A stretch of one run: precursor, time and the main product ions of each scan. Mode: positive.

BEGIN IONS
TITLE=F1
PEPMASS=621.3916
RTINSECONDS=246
177.111 86
178.114 42
185.096 60
188.108 55
199.130 78
199.228 46
210.116 48
219.121 57
219.145 58
223.144 100
239.146 60
244.125 63
283.170 47
305.138 49
327.209 49
329.198 64
337.108 61
343.132 69
377.063 51
382.220 43
402.046 51
415.290 46
429.180 49
442.075 52
461.115 53
480.564 42
494.105 47
505.025 44
570.336 49
601.329 59
619.280 56
619.341 85
END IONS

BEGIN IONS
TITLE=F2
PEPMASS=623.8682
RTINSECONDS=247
188.108 17
200.093 15
209.106 12
210.190 14
249.050 16
250.058 13
259.973 13
274.077 11
279.133 11
311.190 12
317.126 14
328.025 13
339.219 12
345.085 13
369.225 10
390.134 12
396.198 11
397.153 13
409.703 11
413.200 11
472.948 13
478.007 11
487.173 14
488.180 14
495.748 11
496.194 11
532.636 10
543.173 12
572.314 12
609.023 13
622.034 100
END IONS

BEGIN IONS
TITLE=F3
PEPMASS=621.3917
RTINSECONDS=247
213.126 54
222.103 46
263.232 69
271.028 58
288.125 52
291.044 57
309.187 100
323.172 53
326.201 53
327.199 47
333.124 53
347.148 51
352.668 50
352.965 83
360.191 82
361.094 62
405.125 65
405.234 70
417.190 48
441.065 58
457.061 53
459.087 73
477.178 49
484.195 56
491.087 46
525.299 100
530.326 56
545.161 54
559.392 60
563.252 62
583.272 60
598.163 46
606.675 46
613.369 46
618.289 56
619.317 72
END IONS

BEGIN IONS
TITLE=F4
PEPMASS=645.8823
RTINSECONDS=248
170.088 48
177.112 49
188.106 100
192.096 40
216.121 41
221.140 99
232.129 63
246.133 40
259.168 55
287.149 52
300.053 54
312.199 42
357.058 44
367.051 43
372.147 48
373.156 43
373.196 70
373.656 44
392.203 50
410.024 39
415.239 49
436.218 40
498.479 41
514.272 54
515.284 40
522.040 55
522.313 47
526.243 39
526.635 48
529.691 59
547.977 47
563.283 40
586.789 46
643.258 42
END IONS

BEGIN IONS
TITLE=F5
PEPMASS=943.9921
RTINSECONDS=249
282.041 14
300.973 16
353.189 13
355.154 13
368.969 18
370.130 13
371.113 14
373.651 14
375.070 20
387.185 16
428.034 15
460.472 18
460.993 19
465.126 20
498.493 13
537.209 18
545.959 15
546.550 16
559.086 14
565.204 13
582.862 15
585.099 15
609.034 14
619.994 20
640.132 15
656.211 16
677.336 21
687.756 13
740.918 13
741.878 14
753.009 17
773.658 17
818.251 14
902.019 17
941.965 19
943.981 100
END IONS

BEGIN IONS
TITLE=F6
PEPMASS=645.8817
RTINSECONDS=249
177.112 100
213.090 38
243.143 30
251.074 54
267.172 32
293.089 49
303.095 34
305.138 37
306.065 34
310.195 39
311.965 37
313.205 35
313.246 39
317.133 43
335.195 46
345.203 39
358.922 32
394.824 35
405.148 37
409.187 57
425.148 64
441.256 32
459.211 32
481.252 39
494.990 33
514.755 36
527.054 40
542.318 34
544.089 47
565.177 40
567.750 47
612.184 39
617.809 31
628.365 34
629.320 32
642.360 34
END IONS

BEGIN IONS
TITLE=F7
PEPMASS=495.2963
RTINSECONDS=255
167.999 63
197.087 100
249.158 62
265.090 83
268.092 58
275.123 81
277.163 71
311.050 64
351.166 70
368.051 64
372.220 72
397.079 60
403.089 95
419.213 60
427.224 80
454.220 57
460.494 69
END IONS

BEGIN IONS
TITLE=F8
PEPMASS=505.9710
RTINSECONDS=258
173.130 16
177.104 18
183.143 19
204.109 18
205.080 26
225.089 18
261.062 15
293.144 22
297.124 16
314.080 25
321.058 15
322.043 17
324.239 19
367.003 22
386.478 17
391.796 25
411.147 17
422.881 17
450.264 16
451.132 20
470.196 18
485.319 15
489.489 25
503.221 20
503.320 100
504.317 21
END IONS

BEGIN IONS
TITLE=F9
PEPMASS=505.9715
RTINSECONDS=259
177.111 13
181.113 11
193.122 13
199.147 14
200.095 10
229.072 10
235.119 52
235.157 12
260.110 10
267.097 9
303.078 10
310.051 10
320.118 11
329.083 9
332.226 9
355.203 14
356.060 9
358.129 11
372.141 10
378.258 10
385.079 9
393.203 14
394.211 11
406.133 10
424.114 11
433.268 11
442.490 9
449.250 9
458.295 14
473.246 12
485.309 9
486.190 10
489.976 9
503.325 100
504.267 17
504.327 54
END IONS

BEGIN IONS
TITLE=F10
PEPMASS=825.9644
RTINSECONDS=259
172.036 5
253.073 4
255.050 7
309.198 6
328.087 7
364.228 5
379.197 6
389.095 6
407.158 5
420.126 5
425.222 6
438.032 7
459.211 5
497.219 6
505.100 4
507.221 5
508.170 5
544.675 7
558.154 6
570.224 5
583.937 8
584.924 5
620.179 6
627.530 5
641.126 5
676.575 5
691.201 7
691.871 6
692.042 5
693.962 7
709.260 5
711.083 5
751.109 5
792.089 6
822.017 9
825.960 100
END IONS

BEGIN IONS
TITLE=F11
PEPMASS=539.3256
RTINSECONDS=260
174.077 64
182.073 54
215.115 59
221.152 64
271.109 55
271.139 72
287.152 81
289.135 57
293.017 67
331.173 53
333.194 51
350.170 66
359.705 55
375.203 65
400.133 60
509.235 65
537.309 60
537.795 88
539.321 100
END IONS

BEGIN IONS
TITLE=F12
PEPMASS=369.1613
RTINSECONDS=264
175.114 9
199.076 11
202.158 10
218.152 33
221.116 9
224.052 12
225.051 8
225.088 8
226.106 12
231.118 13
239.071 8
242.061 18
248.162 8
252.049 38
255.019 9
255.110 10
258.091 8
259.045 8
270.056 100
271.064 16
272.060 7
278.058 8
283.054 7
284.162 13
287.060 9
288.013 8
288.061 25
288.189 15
299.030 8
316.174 9
325.078 11
325.256 8
344.127 12
352.116 12
353.098 9
369.158 20
END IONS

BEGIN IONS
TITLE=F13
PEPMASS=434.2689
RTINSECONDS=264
181.128 9
197.127 40
209.129 9
210.154 15
217.130 31
229.041 15
232.091 9
233.064 9
235.115 10
243.095 14
264.999 10
274.192 10
279.168 12
283.173 13
291.127 9
294.181 13
296.195 85
297.196 19
308.011 10
314.111 13
319.001 14
335.203 10
349.181 17
355.172 10
363.233 9
367.267 26
369.096 9
369.204 10
372.128 11
389.071 9
394.254 15
395.265 100
396.258 18
396.370 9
400.124 10
432.205 9
END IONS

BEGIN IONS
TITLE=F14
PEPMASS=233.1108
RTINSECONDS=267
175.123 8
213.078 5
215.091 23
231.060 13
231.118 10
233.109 100
END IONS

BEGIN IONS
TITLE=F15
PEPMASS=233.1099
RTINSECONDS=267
172.079 1
178.078 1
190.965 1
203.971 1
205.061 2
210.950 2
216.089 2
233.110 100
END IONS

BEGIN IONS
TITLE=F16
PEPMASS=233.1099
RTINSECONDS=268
189.143 1
200.028 1
214.082 1
217.072 1
231.141 1
233.109 100
END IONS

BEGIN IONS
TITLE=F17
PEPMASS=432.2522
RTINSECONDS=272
180.091 11
183.148 13
187.041 10
189.045 11
191.081 10
194.096 10
213.089 100
214.093 20
221.013 14
225.092 36
235.153 10
245.155 16
249.124 10
266.132 10
271.039 11
277.093 21
283.147 12
289.173 11
295.124 15
299.090 10
300.107 11
306.081 11
306.143 15
313.087 14
324.191 13
328.194 12
329.060 16
343.204 14
343.237 13
351.113 10
381.103 11
394.209 12
395.193 25
399.228 12
405.117 15
429.304 10
END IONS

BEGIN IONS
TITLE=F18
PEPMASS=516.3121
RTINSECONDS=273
188.106 42
204.102 33
205.156 33
232.129 43
233.131 54
234.102 35
239.149 100
251.123 34
253.158 38
254.181 53
260.136 33
271.130 40
284.995 42
322.235 58
325.166 36
348.983 81
360.101 43
360.685 45
361.136 50
368.977 32
369.024 37
373.693 32
375.105 36
380.024 35
386.244 46
393.213 83
426.452 39
461.273 40
473.789 42
484.321 49
513.270 47
513.337 36
513.426 32
END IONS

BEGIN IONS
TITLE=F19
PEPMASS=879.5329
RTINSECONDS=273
195.117 2
209.126 5
308.196 11
309.200 5
342.175 3
360.193 3
376.216 5
379.262 3
407.265 8
473.275 100
474.279 26
475.288 7
504.321 3
572.340 3
620.301 2
877.232 2
879.530 3
END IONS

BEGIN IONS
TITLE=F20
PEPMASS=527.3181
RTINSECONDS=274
205.134 70
229.151 55
232.123 83
235.118 62
237.083 83
254.025 68
255.099 56
259.164 55
261.109 81
266.150 58
309.139 88
315.131 69
327.014 56
331.127 92
348.175 62
349.183 100
362.091 63
368.970 78
372.105 65
378.150 59
393.690 60
416.210 72
447.224 79
448.236 83
469.319 59
471.121 72
480.494 71
491.220 57
494.247 98
500.276 64
509.295 74
511.074 79
516.012 60
524.233 81
525.213 69
525.259 90
END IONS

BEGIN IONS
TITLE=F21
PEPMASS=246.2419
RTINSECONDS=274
170.068 25
179.081 12
184.206 17
197.091 18
200.152 20
202.215 30
215.084 15
217.080 6
228.084 16
228.117 11
228.230 31
231.118 11
241.016 15
242.095 12
244.112 18
244.200 16
246.244 100
END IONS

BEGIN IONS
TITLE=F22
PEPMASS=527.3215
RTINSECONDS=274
177.115 62
213.093 50
223.073 63
227.123 46
235.077 60
235.115 79
236.165 54
245.099 56
266.173 60
268.039 57
277.100 49
284.026 51
297.107 52
308.146 47
315.073 78
331.135 70
345.203 45
346.721 58
356.113 48
369.230 46
376.206 47
388.096 100
388.136 92
392.103 56
403.205 45
428.225 45
432.991 45
435.751 55
442.495 50
478.248 63
482.142 46
489.100 49
491.763 68
494.271 48
525.276 56
527.326 77
END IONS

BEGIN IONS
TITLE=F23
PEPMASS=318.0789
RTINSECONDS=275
180.991 1
196.085 2
197.105 2
199.102 2
202.039 1
205.052 2
206.093 1
208.070 1
219.987 1
224.155 1
225.127 1
234.084 2
235.148 1
235.992 2
237.178 2
238.036 2
239.097 2
247.064 2
253.068 1
253.160 1
255.208 2
256.108 1
259.066 1
266.120 1
267.013 1
267.251 2
282.103 13
283.107 19
283.962 1
284.122 2
291.079 1
300.116 1
313.104 2
316.198 1
316.229 2
318.080 100
END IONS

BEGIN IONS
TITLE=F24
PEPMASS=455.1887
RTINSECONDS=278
197.138 6
200.150 7
202.963 6
225.083 9
226.121 9
233.138 9
236.163 7
255.069 9
255.999 6
256.087 9
261.097 9
265.038 8
267.112 8
271.144 6
279.017 7
280.146 9
287.032 7
299.099 6
305.165 6
314.051 7
315.195 7
318.082 8
319.978 6
323.081 8
325.947 6
329.204 8
347.147 9
356.231 7
360.202 6
362.142 9
423.039 6
437.208 6
438.275 6
452.295 6
453.196 12
455.192 100
END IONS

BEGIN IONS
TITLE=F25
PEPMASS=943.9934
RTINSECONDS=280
197.122 14
334.158 14
338.116 20
348.978 16
353.241 16
368.252 17
395.483 21
402.987 14
427.761 20
445.145 19
456.664 17
494.827 20
497.296 14
501.221 15
507.501 23
526.040 19
560.347 19
563.153 20
590.982 15
597.176 17
599.256 15
620.241 18
627.996 14
628.117 16
629.110 14
629.368 14
650.290 15
719.381 14
723.220 14
726.064 14
783.318 14
873.378 17
902.007 20
922.009 20
941.496 20
943.989 100
END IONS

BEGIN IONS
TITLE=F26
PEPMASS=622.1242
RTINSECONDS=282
189.108 70
221.139 66
223.070 42
233.078 58
253.145 48
289.095 48
297.147 45
323.199 52
334.103 44
354.127 59
385.100 53
393.214 61
399.171 42
404.075 58
410.224 50
426.173 44
435.224 47
437.521 56
475.262 47
481.303 43
503.247 58
507.269 43
522.134 58
525.280 45
535.295 63
569.302 60
579.322 49
584.191 54
586.319 46
587.284 45
602.277 46
602.333 45
619.240 74
619.358 100
619.715 51
620.343 55
END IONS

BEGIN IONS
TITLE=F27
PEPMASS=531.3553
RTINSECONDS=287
173.072 1
179.085 1
188.070 1
215.098 1
235.120 33
236.122 5
275.120 1
278.119 1
279.231 1
284.061 1
303.185 1
310.162 1
315.163 1
361.185 1
375.319 1
404.116 1
404.288 1
406.309 2
416.103 1
418.302 1
462.294 3
465.152 1
472.264 1
474.218 1
487.335 1
491.355 1
500.089 1
503.361 1
504.362 1
513.287 1
513.345 11
514.346 4
515.354 1
525.267 1
529.338 8
531.355 100
END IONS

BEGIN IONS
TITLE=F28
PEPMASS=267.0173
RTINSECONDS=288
178.077 9
179.035 4
187.989 4
188.998 100
190.004 16
190.995 27
191.022 7
191.958 2
192.000 14
202.162 5
207.096 5
218.076 6
223.078 6
225.104 5
228.233 6
231.134 4
232.089 4
233.152 5
240.115 2
243.081 5
255.112 5
257.028 5
END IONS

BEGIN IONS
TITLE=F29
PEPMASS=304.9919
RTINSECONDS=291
168.096 14
173.057 17
176.893 14
181.040 13
183.013 13
183.124 14
183.971 19
185.969 20
188.998 100
190.002 28
190.992 40
191.982 16
192.995 41
193.991 29
194.993 16
198.996 12
199.963 25
200.969 13
209.171 16
210.958 56
211.004 23
211.964 34
212.955 37
213.001 19
213.963 24
213.985 26
221.994 24
223.002 13
227.962 21
242.982 20
243.175 19
261.086 13
267.020 17
270.970 18
273.152 12
281.087 14
END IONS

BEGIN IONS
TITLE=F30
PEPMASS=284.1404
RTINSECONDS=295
200.058 3
201.145 4
202.076 2
203.089 8
204.094 3
211.126 3
219.121 4
221.139 3
223.104 2
224.118 52
225.125 3
226.133 11
228.138 2
247.075 6
248.082 6
252.116 100
252.247 2
253.119 51
253.154 5
254.128 5
266.199 2
282.233 3
284.141 11
END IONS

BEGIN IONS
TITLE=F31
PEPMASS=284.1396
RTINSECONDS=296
176.068 4
179.070 3
180.090 3
182.106 3
192.092 3
195.069 3
196.066 3
196.119 4
201.138 4
202.080 3
203.051 3
203.081 6
203.101 3
205.104 4
206.099 5
218.056 3
221.095 3
224.121 30
225.125 5
226.125 3
226.152 4
228.086 3
237.172 6
247.072 8
252.114 100
252.152 5
253.122 38
253.166 4
254.127 14
254.162 6
258.075 3
259.017 3
266.192 3
277.108 3
282.222 8
284.143 7
END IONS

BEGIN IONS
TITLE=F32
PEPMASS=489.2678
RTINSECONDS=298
172.089 1
183.078 2
183.102 2
195.085 2
195.999 2
201.112 2
208.121 1
211.048 2
218.092 2
225.090 3
233.067 1
241.134 2
251.074 2
256.041 1
270.054 2
271.111 1
303.114 1
305.080 1
310.144 2
315.154 1
329.156 36
330.158 10
331.164 3
335.232 2
341.107 1
350.180 3
375.215 1
381.197 2
394.709 2
408.152 2
450.239 2
469.136 2
473.229 1
481.913 2
487.264 2
489.268 100
END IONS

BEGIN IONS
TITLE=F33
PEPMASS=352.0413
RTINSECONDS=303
171.082 1
189.127 1
197.138 1
221.062 1
226.060 1
247.088 1
255.081 1
255.211 1
264.167 1
270.191 1
271.211 1
272.201 1
280.096 1
281.097 1
282.098 1
289.213 1
305.155 1
306.064 1
306.191 1
315.057 1
316.062 26
317.072 16
318.063 8
319.073 2
319.121 1
321.051 1
336.196 1
352.041 100
END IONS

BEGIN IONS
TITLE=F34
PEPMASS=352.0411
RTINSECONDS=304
177.069 4
177.112 3
185.137 3
187.112 4
188.150 4
191.021 4
198.152 4
207.122 3
211.030 3
213.095 7
213.144 2
215.087 3
217.039 3
221.021 3
222.105 3
225.198 4
226.092 3
242.043 3
245.139 3
251.059 4
252.133 3
262.150 3
269.191 5
272.110 5
280.082 3
288.212 3
291.171 3
316.062 19
316.104 4
317.070 15
318.076 7
331.239 4
333.201 3
334.155 3
342.911 3
352.042 100
END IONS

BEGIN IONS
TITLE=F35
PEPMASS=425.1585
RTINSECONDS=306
199.091 12
200.107 8
209.131 10
211.069 15
213.107 10
217.106 9
218.104 10
221.134 11
227.106 11
236.110 8
238.067 9
239.118 11
255.085 12
260.147 12
281.011 10
285.033 8
290.215 10
291.149 9
294.152 8
304.203 19
307.178 13
309.154 8
317.131 8
321.067 10
331.143 8
337.078 9
346.146 8
350.147 10
359.164 9
365.134 12
368.124 8
377.071 9
387.101 8
387.148 11
423.217 10
425.160 100
END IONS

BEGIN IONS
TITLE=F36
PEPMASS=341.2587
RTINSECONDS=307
189.056 2
191.986 3
197.079 2
207.115 2
209.098 2
212.139 3
213.093 3
215.145 4
217.094 3
225.105 4
227.179 2
233.159 3
242.154 16
243.155 2
247.121 3
247.209 3
248.067 2
251.085 2
251.121 3
253.090 3
254.016 2
259.183 2
260.108 23
260.190 4
261.106 5
262.071 2
263.038 2
267.197 2
278.156 2
282.233 3
304.132 3
323.220 3
324.265 2
325.085 3
339.146 2
341.258 100
END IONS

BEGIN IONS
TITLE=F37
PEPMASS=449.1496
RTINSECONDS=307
175.018 3
221.034 2
227.048 2
260.990 5
337.024 100
338.027 12
339.030 2
393.088 43
394.086 4
432.290 2
END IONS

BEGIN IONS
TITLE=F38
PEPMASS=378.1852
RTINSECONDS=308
207.127 2
210.073 3
211.113 2
243.100 4
244.112 100
245.115 19
247.095 2
265.088 3
271.188 2
285.099 3
294.183 2
302.668 2
360.176 14
368.356 3
370.173 2
376.263 2
378.183 3
END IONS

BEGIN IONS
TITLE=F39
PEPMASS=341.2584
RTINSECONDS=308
169.028 11
178.076 15
178.110 19
185.093 10
189.047 12
195.079 14
208.013 11
209.092 10
211.113 15
213.088 25
215.181 15
223.109 22
234.141 15
235.226 15
236.057 16
239.188 15
242.149 19
245.102 10
251.183 11
256.137 16
256.227 9
259.183 21
260.109 48
260.180 14
261.092 10
283.250 19
289.213 10
298.223 12
301.139 17
302.115 21
303.187 13
305.152 13
321.242 10
323.098 12
325.169 12
341.259 100
END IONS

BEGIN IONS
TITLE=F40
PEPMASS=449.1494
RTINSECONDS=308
175.017 3
193.122 2
194.939 2
211.142 3
221.095 3
226.126 3
227.143 2
231.099 3
233.093 4
239.044 4
248.110 3
260.993 5
261.127 4
265.188 3
267.091 2
284.120 3
288.038 3
291.187 2
305.188 4
337.025 100
338.023 14
339.039 3
348.173 2
352.229 4
355.027 2
361.074 3
367.169 3
370.170 2
370.682 2
383.125 3
384.077 2
393.086 49
393.367 2
394.097 9
431.161 2
447.274 4
END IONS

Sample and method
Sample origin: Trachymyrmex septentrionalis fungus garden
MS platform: maXis
Extract: dichloromethane/methanol
Method: C18 reversed phase, ESI, maXis Q-TOF
Material: fungus garden
Title: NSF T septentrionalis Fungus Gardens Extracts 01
